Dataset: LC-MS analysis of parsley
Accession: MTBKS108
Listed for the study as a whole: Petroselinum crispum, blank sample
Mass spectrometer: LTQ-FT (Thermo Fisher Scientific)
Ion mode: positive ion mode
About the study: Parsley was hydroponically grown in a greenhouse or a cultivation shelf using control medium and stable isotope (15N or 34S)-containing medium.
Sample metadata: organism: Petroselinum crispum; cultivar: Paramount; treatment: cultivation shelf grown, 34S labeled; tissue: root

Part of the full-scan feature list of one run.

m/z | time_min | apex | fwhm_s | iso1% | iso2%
747.0903 | 79.76 | 1.4e4 | 78 | - | -
749.4727 | 79.76 | 1.3e4 | 36 | - | -
749.2191 | 79.83 | 4.4e4 | 18 | - | -
343.2658 | 79.83 | 4.3e4 | 455 | - | -
552.2540 | 79.83 | 3.9e4 | 173 | 30 | -
371.1124 | 79.83 | 3.5e4 | 18 | - | -
325.2559 | 79.83 | 2.0e4 | 100 | - | -
749.4881 | 79.83 | 1.3e4 | 38 | - | -
435.2485 | 79.92 | 9.5e4 | 45 | 22 | -
1251.4247 | 79.92 | 7.7e4 | 60 | - | -
635.4420 | 79.92 | 5.3e4 | 22 | 53 | -
494.2379 | 79.92 | 2.7e4 | 64 | - | -
1253.4318 | 79.92 | 2.4e4 | 50 | - | -
843.0975 | 79.92 | 2.2e4 | 64 | - | -
824.4092 | 79.92 | 2.1e4 | 17 | - | -
234.1851 | 79.99 | 3.4e4 | 26 | - | -
937.3053 | 80.06 | 5.4e4 | 31 | 66 | -
793.4634 | 80.06 | 5.0e4 | 31 | 49 | -
374.3616 | 80.06 | 2.8e4 | 17 | - | -
651.1548 | 80.06 | 1.7e4 | 98 | - | -
450.2469 | 80.12 | 2.0e4 | 59 | - | -
959.6654 | 80.12 | 1.4e4 | 21 | - | -
856.4192 | 80.26 | 1.1e5 | 22 | 44 | 14
773.2607 | 80.35 | 4.1e4 | 14 | - | -
437.2644 | 80.42 | 7.3e4 | 48 | 25 | -
466.2423 | 80.42 | 1.9e4 | 34 | - | -
421.2692 | 80.50 | 1.3e5 | 30 | 23 | -
636.4435 | 80.50 | 7.4e4 | 20 | - | -
497.3101 | 80.60 | 8.1e4 | 24 | 28 | -
532.3481 | 80.60 | 6.6e4 | 24 | 37 | -
605.4302 | 80.60 | 6.0e4 | 20 | - | -
515.3204 | 80.60 | 5.3e4 | 24 | - | -
353.2684 | 80.60 | 5.0e4 | 24 | - | -
537.3021 | 80.60 | 4.3e4 | 24 | - | -
700.3415 | 80.60 | 4.1e4 | 24 | - | -
327.2316 | 80.60 | 1.9e4 | 37 | - | -
276.1956 | 80.68 | 1.1e5 | 30 | 20 | -
791.4579 | 80.76 | 3.0e4 | 16 | - | -
288.1595 | 80.76 | 2.7e4 | 19 | - | -
633.4258 | 80.76 | 2.0e4 | 39 | 59 | -
750.2054 | 80.76 | 2.0e4 | 58 | - | -
620.4454 | 80.76 | 1.4e4 | 19 | - | -
1269.4378 | 80.82 | 1.9e4 | 29 | - | -
655.3892 | 80.86 | 1.2e5 | 25 | 30 | -
1251.4222 | 80.86 | 8.1e4 | 35 | 79 | 34
672.4163 | 80.86 | 7.1e4 | 20 | 39 | -
556.2010 | 80.86 | 3.6e4 | 20 | - | -
198.1850 | 80.86 | 2.5e4 | 705 | - | -
1268.4626 | 80.86 | 2.5e4 | 19 | - | -
493.3375 | 80.86 | 2.4e4 | 20 | - | -
331.2843 | 80.86 | 1.7e4 | 20 | - | -
677.3713 | 80.92 | 4.0e4 | 14 | - | -
959.6822 | 80.92 | 1.5e4 | 44 | - | -
693.3430 | 80.92 | 1.4e4 | 20 | - | -
363.2638 | 80.99 | 4.1e4 | 38 | 29 | -
470.7491 | 81.17 | 3.0e4 | 19 | - | -
964.8267 | 81.40 | 3.3e4 | 62 | - | -
519.3580 | 81.40 | 2.1e4 | 28 | - | -
287.6334 | 81.40 | 1.8e4 | 29 | - | -
520.0853 | 81.40 | 1.4e4 | 33 | - | -
184.0732 | 81.48 | 1.3e5 | 28 | - | -
681.4045 | 81.48 | 1.2e5 | 24 | 45 | -
542.3217 | 81.48 | 9.5e4 | 33 | 24 | -
539.3122 | 81.48 | 6.8e4 | 28 | 43 | -
1066.6362 | 81.48 | 6.1e4 | 19 | 110 | -
558.2956 | 81.48 | 5.7e4 | 33 | - | -
798.9804 | 81.48 | 5.6e4 | 24 | 64 | -
832.6264 | 81.48 | 4.9e4 | 41 | 57 | -
663.3972 | 81.48 | 3.7e4 | 24 | - | -
967.4221 | 81.48 | 3.5e4 | 54 | - | -
843.0987 | 81.48 | 3.4e4 | 48 | - | -
959.6773 | 81.48 | 2.9e4 | 44 | - | -
560.3197 | 81.48 | 2.8e4 | 54 | - | -
563.8349 | 81.48 | 2.2e4 | 60 | - | -
748.6417 | 81.48 | 2.1e4 | 60 | - | -
610.5665 | 81.48 | 1.8e4 | 38 | - | -
1058.6402 | 81.56 | 3.8e4 | 24 | - | -
547.8030 | 81.56 | 3.5e4 | 19 | - | -
516.9721 | 81.56 | 3.0e4 | 59 | - | -
520.4655 | 81.56 | 2.5e4 | 38 | - | -
675.7519 | 81.56 | 2.5e4 | 58 | - | -
279.6473 | 81.56 | 2.3e4 | 33 | - | -
300.1599 | 81.56 | 2.2e4 | 29 | - | -
846.0724 | 81.56 | 2.0e4 | 51 | - | -
966.1228 | 81.56 | 1.5e4 | 56 | - | -
520.1654 | 81.56 | 1.5e4 | 33 | - | -
560.7580 | 81.56 | 1.2e4 | 38 | - | -
635.4418 | 81.64 | 1.0e5 | 19 | - | -
419.2172 | 81.64 | 6.7e4 | 23 | - | -
598.3161 | 81.64 | 2.9e4 | 33 | - | -
1124.1111 | 81.64 | 2.4e4 | 34 | - | -
677.0223 | 81.64 | 2.2e4 | 92 | - | -
518.8364 | 81.64 | 1.8e4 | 54 | - | -
520.5425 | 81.64 | 1.7e4 | 33 | - | -
481.1355 | 81.71 | 1.5e4 | 50 | - | -
690.2982 | 81.87 | 8.7e4 | 24 | 26 | -
323.1274 | 81.87 | 1.9e4 | 15 | - | -
517.1860 | 81.93 | 6.5e4 | 15 | - | -
454.2923 | 81.93 | 2.5e4 | 19 | - | -
824.3973 | 81.93 | 1.4e4 | 19 | - | -
